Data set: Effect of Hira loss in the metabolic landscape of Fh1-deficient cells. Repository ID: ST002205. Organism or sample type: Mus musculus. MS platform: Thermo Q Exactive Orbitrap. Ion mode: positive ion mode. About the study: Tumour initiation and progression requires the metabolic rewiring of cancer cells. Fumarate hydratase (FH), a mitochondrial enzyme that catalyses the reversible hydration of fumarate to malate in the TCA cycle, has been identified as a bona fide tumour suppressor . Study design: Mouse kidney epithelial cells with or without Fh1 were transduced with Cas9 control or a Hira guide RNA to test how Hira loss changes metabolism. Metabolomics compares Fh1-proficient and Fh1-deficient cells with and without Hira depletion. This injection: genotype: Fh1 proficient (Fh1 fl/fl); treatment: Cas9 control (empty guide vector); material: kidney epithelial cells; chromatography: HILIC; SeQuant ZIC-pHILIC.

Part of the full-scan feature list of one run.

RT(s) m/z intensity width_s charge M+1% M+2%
838 190.107 1.0e6 228 - - -
838 188.175 4.9e5 42 - - -
838 170.081 3.0e5 23 - - -
838 221.138 2.5e5 39 - - -
838 212.133 2.5e5 14 - - -
838 190.957 2.3e5 43 - - -
842 779.608 2.7e5 13 - - -
843 831.110 2.8e5 11 - - -
843 620.072 2.5e5 21 - - -
843 250.038 2.4e5 11 - - -
843 714.391 2.3e5 13 - - -
844 218.102 3.1e5 107 - - -
844 823.927 3.0e5 15 - - -
845 619.947 3.2e5 21 - - -
846 212.063 2.2e5 5 - - -
846 618.698 2.2e5 8 - - -
847 618.072 1.8e6 75 - - -
847 714.725 5.4e5 11 - - -
847 603.022 2.9e5 7 - - -
847 779.698 2.4e5 11 - - -
849 598.067 1.2e6 8 1 17 -
849 422.035 3.4e5 8 - - -
849 405.009 3.3e5 8 - - -
849 388.196 2.2e5 19 - - -
849 212.176 2.2e5 70 - - -
850 88.076 2.6e6 35 - - -
850 216.632 2.2e6 11 2 16 -
850 120.065 1.1e6 124 - - -
850 92.071 6.3e5 111 - - -
850 123.594 5.8e5 7 - - -
850 89.071 4.6e5 84 - - -
850 428.275 3.8e5 84 - - -
850 177.054 3.3e5 51 - - -
851 136.112 1.9e6 192 - - -
851 706.224 1.4e6 57 - - -
851 74.060 1.0e6 145 - - -
851 212.078 5.4e5 36 - - -
851 432.256 3.5e5 12 - - -
851 86.096 2.5e5 35 - - -
852 79.021 2.6e6 15 - - -
